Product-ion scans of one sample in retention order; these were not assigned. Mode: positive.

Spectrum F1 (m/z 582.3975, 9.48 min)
mz_values: [582.397, 580.861, 580.682, 580.532, 580.442, 580.031, 579.497, 579.426, 562.504, 561.475, 546.522, 544.493, 400.843, 348.890, 308.898, 282.277, 267.153, 264.264, 263.252, 262.251, 240.916, 226.952, 173.153, 158.965]
intensity_values: [999, 5, 7, 8, 30, 12, 20, 33, 5, 9, 12, 6, 6, 6, 5, 6, 7, 21, 6, 24, 10, 7, 6, 5]

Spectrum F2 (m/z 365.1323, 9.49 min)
mz_values: [365.132, 363.209, 243.096, 226.950, 184.887, 158.964, 105.033, 90.976]
intensity_values: [999, 27, 48, 41, 37, 211, 41, 197]

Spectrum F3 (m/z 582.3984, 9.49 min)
mz_values: [582.397, 580.696, 580.486, 580.403, 580.374, 580.030, 579.488, 579.419, 579.363, 561.474, 546.520, 330.878, 264.266, 262.249, 240.918, 173.153]
intensity_values: [999, 7, 15, 20, 18, 9, 12, 37, 8, 6, 11, 5, 19, 6, 5, 6]

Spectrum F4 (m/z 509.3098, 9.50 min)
mz_values: [509.310, 507.432, 507.319, 506.551, 506.429, 490.419, 489.420, 488.422, 353.261, 236.125]
intensity_values: [999, 140, 105, 34, 202, 67, 193, 285, 40, 34]

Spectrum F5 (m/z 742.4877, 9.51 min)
mz_values: [742.488, 740.562, 740.495, 739.974, 739.776, 739.556, 739.457, 739.120, 737.497, 720.479, 719.988, 719.481, 718.150, 717.805, 717.471, 677.442, 621.404, 505.328, 447.283, 427.312, 389.248, 371.238, 337.102, 313.192, 226.950, 117.091, 115.075, 87.044]
intensity_values: [999, 28, 9, 9, 8, 47, 20, 14, 11, 13, 17, 29, 7, 8, 12, 8, 11, 10, 11, 7, 12, 8, 9, 10, 12, 11, 13, 14]

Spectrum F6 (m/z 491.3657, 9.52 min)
mz_values: [491.365, 489.348, 489.278, 488.427, 488.360, 477.418, 476.423, 474.406, 472.393, 427.312, 376.213, 330.890, 240.917, 165.090, 90.978]
intensity_values: [999, 211, 38, 49, 187, 40, 121, 64, 41, 98, 35, 51, 70, 48, 68]

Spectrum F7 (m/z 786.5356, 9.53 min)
mz_values: [786.532, 784.993, 784.593, 784.490, 783.583, 761.827, 761.487, 758.009, 757.510, 756.506, 737.496, 717.493, 621.417, 563.375, 505.337, 447.290, 389.251, 365.132, 175.130, 117.090]
intensity_values: [999, 6, 15, 10, 22, 7, 6, 6, 21, 10, 5, 7, 10, 9, 5, 12, 7, 7, 5, 10]

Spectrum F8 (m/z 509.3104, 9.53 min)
mz_values: [509.311, 507.559, 507.429, 507.375, 507.298, 506.428, 506.392, 506.347, 490.428, 489.422, 488.421, 441.293, 142.938]
intensity_values: [999, 44, 141, 124, 31, 274, 77, 32, 89, 231, 320, 32, 111]

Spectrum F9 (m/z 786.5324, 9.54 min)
mz_values: [786.532, 784.590, 784.498, 783.582, 757.509, 737.495, 717.497, 505.331, 447.286, 389.249, 215.144, 175.130]
intensity_values: [999, 10, 6, 19, 8, 5, 6, 7, 11, 10, 6, 9]

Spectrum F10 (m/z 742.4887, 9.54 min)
mz_values: [742.489, 740.564, 740.514, 739.997, 739.557, 739.000, 738.537, 737.487, 720.489, 719.986, 719.490, 718.477, 718.132, 717.796, 717.466, 679.449, 677.477, 389.247, 337.101, 226.948, 175.132, 117.090, 115.075, 87.046]
intensity_values: [999, 24, 16, 7, 54, 7, 8, 7, 9, 22, 26, 10, 9, 12, 11, 7, 9, 7, 9, 11, 7, 11, 6, 13]

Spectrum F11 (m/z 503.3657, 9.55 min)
mz_values: [503.366, 501.354, 489.426, 488.417, 461.336, 442.336, 365.129, 252.877, 237.108, 235.126, 220.104, 219.096, 184.885]
intensity_values: [999, 245, 79, 296, 87, 36, 61, 35, 46, 51, 66, 744, 35]

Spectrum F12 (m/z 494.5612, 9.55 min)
mz_values: [494.562, 492.371, 492.299, 491.440, 491.367, 477.425, 476.421, 476.366, 474.399, 428.321, 427.311, 270.313, 226.952, 158.964, 90.976]
intensity_values: [999, 60, 14, 14, 125, 37, 91, 12, 18, 10, 47, 11, 27, 27, 36]

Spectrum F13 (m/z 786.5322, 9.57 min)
mz_values: [786.532, 783.575, 679.452, 563.372, 505.327, 447.288, 389.247, 337.099, 117.091]
intensity_values: [999, 6, 5, 6, 5, 7, 6, 5, 7]

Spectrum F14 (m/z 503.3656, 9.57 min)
mz_values: [503.364, 501.352, 500.362, 489.420, 488.420, 461.331, 441.321, 365.137, 322.866, 237.111, 235.127, 221.112, 220.099, 219.097, 217.082]
intensity_values: [999, 423, 46, 149, 260, 51, 43, 49, 58, 43, 59, 40, 103, 653, 266]

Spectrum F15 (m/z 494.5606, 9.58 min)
mz_values: [494.561, 492.402, 492.370, 492.309, 491.449, 491.364, 491.279, 477.423, 476.422, 474.404, 451.346, 428.313, 427.310, 270.310, 242.282, 226.951, 158.962, 90.974]
intensity_values: [999, 30, 26, 11, 14, 58, 15, 34, 95, 19, 16, 16, 47, 17, 21, 15, 29, 18]

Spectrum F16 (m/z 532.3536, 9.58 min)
mz_values: [532.354, 530.490, 530.434, 530.388, 530.348, 529.466, 529.366, 529.306, 465.332, 275.156, 261.145, 233.112, 163.149, 90.977]
intensity_values: [999, 35, 76, 85, 42, 31, 82, 28, 26, 42, 168, 33, 26, 36]

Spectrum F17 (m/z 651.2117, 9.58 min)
mz_values: [649.666, 649.489, 649.427, 649.084, 648.933, 648.750, 648.463, 647.935, 647.423, 633.445, 632.404, 625.064, 611.929, 376.254, 339.107, 338.105, 337.101, 232.907, 226.950, 158.961, 157.121, 142.939, 99.080]
intensity_values: [14, 143, 252, 291, 35, 262, 77, 40, 26, 19, 14, 13, 14, 15, 29, 241, 999, 13, 11, 12, 11, 11, 15]

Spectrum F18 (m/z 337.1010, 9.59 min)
mz_values: [337.102, 335.182]
intensity_values: [999, 40]

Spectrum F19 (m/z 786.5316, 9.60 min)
mz_values: [786.532, 621.410, 563.369, 505.330, 447.290, 117.091]
intensity_values: [999, 7, 7, 6, 6, 5]

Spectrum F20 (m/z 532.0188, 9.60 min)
mz_values: [532.016, 530.485, 530.419, 530.358, 529.369, 529.323, 276.161, 275.159, 262.148, 261.143, 247.089, 233.110, 158.963]
intensity_values: [999, 19, 50, 48, 68, 43, 26, 75, 36, 155, 20, 52, 28]

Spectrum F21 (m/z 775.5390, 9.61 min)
mz_values: [773.500, 773.143, 772.816, 772.506, 772.001, 771.830, 771.502, 742.495, 738.505, 737.492, 680.455, 679.450, 622.418, 621.411, 564.371, 563.371, 506.334, 505.328, 503.315, 448.295, 447.290, 390.246, 389.246, 371.237, 337.100, 331.209, 313.193, 233.174, 186.122, 175.131, 157.121, 157.102, 117.090, 115.074, 99.080, 81.032]
intensity_values: [397, 200, 281, 391, 302, 276, 223, 159, 159, 362, 155, 437, 214, 589, 214, 675, 238, 824, 179, 181, 999, 186, 846, 181, 257, 284, 188, 208, 377, 519, 233, 226, 717, 276, 214, 147]

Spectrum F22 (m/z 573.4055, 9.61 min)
mz_values: [573.406, 571.440, 571.390, 571.035, 570.433, 570.409, 557.453, 552.532, 534.519, 403.350, 389.344, 365.132, 337.104, 319.180, 318.172, 318.132, 317.168, 315.155, 291.151, 273.217, 270.275, 256.213, 255.208, 252.266, 173.130, 159.116, 135.118, 133.101, 109.101, 95.086, 81.073]
intensity_values: [364, 59, 80, 13, 38, 29, 20, 17, 38, 10, 10, 12, 20, 53, 200, 13, 999, 67, 11, 22, 16, 12, 37, 16, 12, 12, 12, 15, 13, 18, 12]

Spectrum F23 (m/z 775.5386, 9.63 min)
mz_values: [773.528, 773.146, 773.006, 772.509, 772.166, 772.011, 771.819, 771.508, 738.498, 737.489, 680.461, 679.450, 622.412, 621.411, 564.374, 563.369, 561.356, 506.331, 505.327, 503.315, 448.292, 447.286, 445.274, 389.246, 371.239, 337.100, 331.207, 313.193, 233.171, 186.122, 175.131, 157.119, 157.102, 117.091, 115.075, 99.081]
intensity_values: [411, 271, 313, 955, 239, 799, 280, 400, 186, 427, 255, 608, 172, 625, 167, 827, 167, 226, 999, 160, 356, 984, 196, 890, 166, 181, 315, 238, 318, 390, 633, 234, 323, 786, 373, 215]

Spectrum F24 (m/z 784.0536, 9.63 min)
mz_values: [782.524, 781.841, 781.505, 781.172, 780.841, 780.497, 737.493, 680.455, 679.452, 622.415, 621.411, 564.374, 563.369, 506.332, 505.330, 447.287, 389.247, 331.208, 313.195, 233.170, 232.904, 215.143, 186.122, 175.132, 157.122, 157.101, 117.091]
intensity_values: [424, 548, 906, 999, 884, 297, 513, 274, 567, 195, 671, 322, 821, 241, 779, 899, 721, 283, 244, 257, 256, 234, 423, 505, 263, 339, 447]

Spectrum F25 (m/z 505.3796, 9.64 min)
mz_values: [505.381, 503.436, 503.361, 502.443, 502.394, 490.435, 489.424, 488.421, 486.412, 235.129, 219.096]
intensity_values: [999, 61, 206, 37, 50, 40, 93, 549, 35, 41, 32]

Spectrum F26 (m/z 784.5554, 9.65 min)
mz_values: [782.528, 781.841, 781.509, 781.169, 780.838, 737.486, 680.461, 679.454, 622.416, 621.412, 564.373, 563.371, 506.330, 505.330, 447.287, 389.247, 371.238, 331.208, 313.196, 233.173, 232.906, 186.123, 175.131, 157.121, 157.101, 117.090, 115.075, 99.080]
intensity_values: [455, 406, 901, 999, 624, 425, 238, 712, 220, 819, 248, 595, 195, 829, 734, 644, 248, 225, 242, 198, 201, 376, 466, 215, 391, 642, 301, 248]

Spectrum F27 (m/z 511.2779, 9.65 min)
mz_values: [509.579, 509.411, 508.576, 508.447, 508.405, 490.430, 452.371, 231.097, 160.952, 144.930, 142.938]
intensity_values: [218, 116, 575, 139, 67, 61, 33, 87, 32, 76, 999]

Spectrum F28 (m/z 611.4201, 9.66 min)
mz_values: [611.418, 609.633, 609.452, 609.405, 608.494, 608.454, 608.333, 424.361, 423.357, 337.106, 331.146, 226.949, 173.155, 149.133]
intensity_values: [999, 22, 57, 44, 40, 50, 9, 30, 69, 8, 8, 8, 9, 8]

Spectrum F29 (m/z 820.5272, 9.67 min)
mz_values: [818.535, 818.060, 817.554, 817.052, 816.549, 796.512, 796.181, 795.851, 795.509, 788.540, 788.037, 787.535, 787.316, 787.033, 786.857, 786.531, 786.027, 785.527, 765.400, 754.482, 506.382, 505.384]
intensity_values: [35, 13, 69, 94, 39, 11, 16, 47, 16, 51, 206, 513, 12, 999, 11, 931, 107, 115, 14, 13, 13, 19]

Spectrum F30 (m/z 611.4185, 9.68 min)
mz_values: [611.417, 609.883, 609.456, 609.350, 608.471, 425.366, 424.357, 423.357, 423.292, 405.344, 357.198, 331.143, 329.124, 164.919]
intensity_values: [999, 8, 30, 6, 25, 5, 14, 73, 6, 7, 7, 9, 5, 8]

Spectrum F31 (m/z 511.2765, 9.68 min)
mz_values: [509.579, 509.402, 509.300, 509.242, 508.576, 508.448, 490.437, 211.135, 193.120, 175.111, 151.110, 147.110, 142.937, 135.114, 133.101]
intensity_values: [177, 120, 43, 34, 460, 145, 52, 35, 82, 52, 33, 29, 999, 31, 57]

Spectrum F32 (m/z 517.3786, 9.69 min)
mz_values: [517.380, 515.362, 261.143, 251.122, 236.132, 235.127, 234.116, 233.112, 231.100]
intensity_values: [370, 43, 30, 46, 12, 128, 133, 999, 22]

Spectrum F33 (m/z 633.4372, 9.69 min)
mz_values: [633.434, 631.891, 631.643, 631.451, 631.411, 631.341, 630.544, 630.466, 630.435, 630.075, 629.755, 589.404, 445.345, 377.228, 375.216, 349.194, 347.145, 321.236, 319.218, 226.950, 212.091, 211.093, 158.963]
intensity_values: [999, 51, 35, 300, 370, 37, 40, 137, 120, 83, 28, 20, 35, 28, 30, 23, 30, 72, 21, 140, 22, 145, 51]

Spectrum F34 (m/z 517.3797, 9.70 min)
mz_values: [517.380, 515.362, 261.144, 251.122, 236.133, 235.127, 234.116, 233.112, 231.099]
intensity_values: [340, 32, 17, 47, 17, 179, 152, 999, 17]

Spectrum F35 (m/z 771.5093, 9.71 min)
mz_values: [771.508, 769.927, 769.549, 769.426, 768.804, 768.555, 767.839, 752.155, 751.819, 751.486, 750.009, 749.499, 749.009, 748.510, 737.489, 680.451, 679.450, 621.407, 563.374, 505.326, 503.312, 447.291, 417.236, 415.304, 414.294, 389.247, 387.228, 339.263, 337.099, 313.191, 226.948, 175.132, 157.101, 117.089, 115.073, 87.046]
intensity_values: [999, 15, 21, 14, 7, 16, 6, 10, 14, 9, 6, 9, 11, 23, 11, 6, 11, 11, 8, 15, 6, 19, 9, 11, 32, 10, 6, 6, 10, 6, 19, 9, 8, 12, 7, 7]

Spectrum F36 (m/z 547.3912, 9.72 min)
mz_values: [547.389, 545.881, 545.511, 545.378, 544.406, 532.445, 337.105, 266.142, 265.138, 261.148, 142.937]
intensity_values: [999, 23, 15, 172, 88, 27, 39, 45, 141, 19, 116]

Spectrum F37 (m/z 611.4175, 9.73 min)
mz_values: [611.417, 609.454, 608.488, 608.459, 331.149, 329.132, 173.151]
intensity_values: [999, 19, 21, 19, 7, 6, 7]

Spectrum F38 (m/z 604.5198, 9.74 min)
mz_values: [604.521, 602.503, 602.429, 601.428, 349.199, 347.218, 345.199, 325.203, 324.199, 323.194, 321.166, 319.185, 319.151, 318.174, 317.168, 267.131, 253.117, 174.061]
intensity_values: [999, 38, 49, 88, 11, 12, 9, 23, 108, 7, 14, 35, 14, 27, 61, 36, 6, 7]

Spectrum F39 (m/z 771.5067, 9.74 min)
mz_values: [771.507, 769.928, 769.519, 769.456, 769.144, 768.813, 768.578, 768.486, 768.160, 752.498, 752.163, 751.823, 751.481, 749.513, 749.006, 748.499, 747.493, 746.807, 746.485, 746.161, 621.414, 563.370, 505.328, 447.294, 414.296, 389.248, 337.100, 226.949, 200.122, 158.964, 157.119, 115.074, 87.044]
intensity_values: [999, 8, 20, 14, 9, 14, 11, 23, 9, 10, 13, 11, 8, 6, 13, 16, 7, 7, 15, 11, 10, 6, 8, 9, 25, 10, 7, 10, 7, 6, 6, 7, 8]

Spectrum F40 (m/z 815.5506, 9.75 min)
mz_values: [815.552, 813.584, 813.516, 812.514, 786.524, 679.454, 621.409, 563.367, 505.330, 447.287, 389.246, 186.123, 175.130, 117.089]
intensity_values: [999, 8, 6, 8, 6, 7, 10, 6, 9, 9, 8, 7, 7, 5]

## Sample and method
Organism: Homo sapiens
Mass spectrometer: impact
Sample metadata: extract: methanol-water (1:1); clinical group: healthy; material: feces; method: C18 reverse phase, positive ESI, Bruker Maxis Impact
Title: SEED Grants - - Fecal
Tags: GNPS, SEED Grants, Metabolomics, Fecal
